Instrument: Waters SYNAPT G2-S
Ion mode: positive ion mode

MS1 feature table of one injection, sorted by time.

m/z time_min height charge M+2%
182.190 15.91 4.8e2 - -
476.141 15.91 5.4e2 - -
492.120 15.91 5.0e2 - -
213.039 15.91 4.9e2 - -
530.150 15.91 4.8e2 - -
311.126 15.92 5.2e2 - -
119.085 15.92 4.4e2 - -
399.180 15.93 7.6e2 1 -
375.200 15.93 7.3e2 - -
383.267 15.93 4.9e2 - -
393.206 15.95 4.4e2 - -
373.183 15.95 4.2e2 - -
377.181 15.98 5.3e2 1 -
98.975 16.00 5.0e2 - -
255.050 16.00 4.3e2 - -
492.115 16.01 4.9e2 1 -
476.141 16.01 4.8e2 - -
436.148 16.01 4.5e2 - -
360.170 16.02 6.8e2 1 -
227.056 16.05 4.4e2 - -
536.253 16.07 4.9e2 - -
241.089 16.08 4.6e2 - -
316.053 16.08 4.3e2 1 -
213.039 16.09 5.3e2 - -
182.190 16.09 4.4e2 - -
360.172 16.12 5.5e2 - -
333.109 16.14 5.3e2 1 -
373.184 16.14 5.2e2 - -
377.179 16.15 6.6e2 - -
436.148 16.15 5.0e2 1 -
279.093 16.16 6.2e2 - -
297.097 16.16 5.8e2 - -
241.088 16.18 4.3e2 - -
373.182 16.18 4.3e2 - -
209.045 16.21 4.3e2 - -
492.112 16.21 4.2e2 - -
179.019 16.24 5.4e2 - -
255.065 16.29 5.1e2 - -
212.970 16.30 4.3e2 - -
964.439 16.31 9.0e2 1 -
1005.467 16.31 7.1e2 1 27
360.169 16.32 7.3e2 - -
377.176 16.32 5.7e2 - -
416.136 16.32 5.7e2 - -
476.146 16.33 5.2e2 - -
373.186 16.33 5.0e2 - -
360.363 16.34 4.6e2 - -
530.150 16.35 4.4e2 - -
377.180 16.35 6.0e2 - -
436.149 16.37 5.9e2 - -
227.056 16.38 4.5e2 - -
213.040 16.38 4.4e2 - -
400.183 16.38 4.2e2 - -
399.179 16.41 9.1e2 - -
377.184 16.43 6.3e2 - -
634.249 16.43 5.0e2 1 -
151.024 16.44 7.2e2 - -
476.141 16.44 6.6e2 1 -
629.295 16.44 5.1e2 1 -
360.173 16.45 5.7e2 - -
377.179 16.46 9.2e2 - -
530.151 16.52 6.4e2 - -
377.180 16.52 1.0e3 - -
373.181 16.54 5.6e2 - -
373.183 16.59 5.5e2 - -
226.986 16.59 4.3e2 - -
333.108 16.61 8.5e2 - -
297.097 16.61 7.6e2 - -
360.170 16.61 7.4e2 1 -
530.149 16.62 4.5e2 1 33
119.086 16.66 8.6e2 - -
227.055 16.66 5.3e2 - -
373.187 16.66 5.2e2 - -
416.215 16.66 4.3e2 - -
476.142 16.67 7.1e2 - -
675.200 16.67 5.8e2 - -
297.096 16.69 6.5e2 1 -
197.045 16.71 4.9e2 - -
226.985 16.71 4.3e2 - -
377.183 16.73 6.8e2 - -
149.008 16.76 4.2e2 - -
297.097 16.79 7.9e2 - -
399.184 16.79 5.9e2 - -
255.050 16.82 5.8e2 1 -
389.196 16.83 6.6e2 - -
393.203 16.84 4.2e2 - -
373.184 16.84 5.8e2 - -
168.019 16.84 5.1e2 - -
213.039 16.84 4.6e2 - -
279.092 16.85 6.5e2 - -
241.090 16.87 4.9e2 - -
591.214 16.87 4.3e2 - -
377.188 16.87 5.6e2 - -
213.040 16.88 5.0e2 - -
269.102 16.91 7.3e2 - -
209.045 16.97 4.7e2 - -
236.056 16.99 4.2e2 - -
279.092 17.00 6.1e2 - -
297.099 17.00 4.7e2 - -
373.184 17.00 6.0e2 - -
416.137 17.01 7.3e2 - -
400.164 17.02 4.2e2 - -
196.031 17.03 4.2e2 - -
400.180 17.03 5.0e2 - -
241.088 17.03 4.6e2 - -
297.097 17.04 7.9e2 - -
227.056 17.04 5.7e2 - -
1091.501 17.04 5.6e2 1 -
119.085 17.04 4.4e2 - -
536.252 17.04 6.5e2 - -
436.146 17.05 4.8e2 - -
1050.478 17.05 7.7e2 1 19
591.216 17.06 4.4e2 - -
400.182 17.09 4.2e2 - -
672.313 17.10 7.7e2 - -
357.104 17.10 4.2e2 - -
530.148 17.10 5.5e2 - -
180.034 17.10 4.3e2 - -
360.362 17.11 7.5e2 - -
255.066 17.11 6.3e2 1 -
134.993 17.16 1.0e3 - -
288.253 17.16 8.8e2 - -
255.050 17.16 6.5e2 - -
213.040 17.16 5.8e2 - -
88.076 17.16 4.6e2 - -
575.243 17.20 5.2e2 1 -
240.094 17.21 1.0e3 1 -
415.244 17.22 5.4e2 - -
360.170 17.26 8.3e2 - -
119.086 17.27 6.2e2 - -
241.089 17.27 5.5e2 - -
536.252 17.32 6.8e2 - -
269.103 17.32 6.6e2 - -
360.175 17.38 6.9e2 - -
491.113 17.38 6.5e2 - -
1006.350 17.39 5.6e2 1 -
400.161 17.39 4.8e2 1 -
415.246 17.40 6.0e2 - -
196.014 17.42 4.6e2 - -
337.105 17.42 8.7e2 - -
255.066 17.42 5.6e2 - -
196.031 17.42 4.9e2 - -
400.161 17.44 4.8e2 - -
182.191 17.44 4.4e2 - -
297.097 17.47 7.3e2 - -
149.008 17.47 4.5e2 - -
491.113 17.48 6.3e2 - -
341.158 17.48 5.6e2 - -
373.182 17.48 4.5e2 - -
377.175 17.49 8.1e2 - -
400.164 17.49 5.2e2 - -
229.086 17.49 4.7e2 - -
329.251 17.49 4.4e2 - -
381.188 17.51 4.8e2 1 -
394.205 17.54 4.5e2 - -
415.246 17.54 4.3e2 - -
169.016 17.55 4.7e2 - -
196.030 17.55 6.0e2 - -
400.164 17.55 5.2e2 - -
252.093 17.55 4.8e2 - -
209.045 17.56 6.6e2 - -
407.224 17.56 4.8e2 - -
236.056 17.56 4.4e2 - -
244.227 17.56 8.1e2 - -
103.075 17.61 8.2e2 - -
175.133 17.61 8.2e2 - -
132.047 17.63 4.3e2 - -
256.087 17.65 4.4e2 - -
236.055 17.65 5.4e2 - -
161.132 17.65 4.6e2 - -
575.243 17.66 5.4e2 - -
119.086 17.70 5.3e2 - -
279.090 17.70 4.3e2 - -
201.164 17.70 7.0e2 - -
180.035 17.70 5.9e2 - -
400.182 17.70 5.7e2 - -
394.206 17.72 4.6e2 - -
381.189 17.73 4.8e2 - -
530.150 17.73 7.4e2 - -
399.169 17.73 7.3e2 - -
1136.511 17.73 5.9e2 1 -
591.217 17.73 5.6e2 - -
179.019 17.73 8.3e2 - -
241.088 17.73 6.6e2 1 -
197.045 17.73 6.0e2 - -
236.055 17.73 5.4e2 - -
197.027 17.73 4.6e2 - -
1177.533 17.73 4.3e2 - -
399.157 17.76 7.8e2 - -
196.030 17.76 7.3e2 - -
341.158 17.76 6.6e2 - -
209.044 17.76 6.5e2 - -
252.095 17.76 6.3e2 - -
221.081 17.76 6.1e2 - -
407.226 17.76 4.7e2 - -
236.057 17.77 4.9e2 - -
255.066 17.78 8.8e2 - -
212.056 17.78 5.9e2 - -
165.040 17.78 4.9e2 - -
400.180 17.79 5.9e2 - -
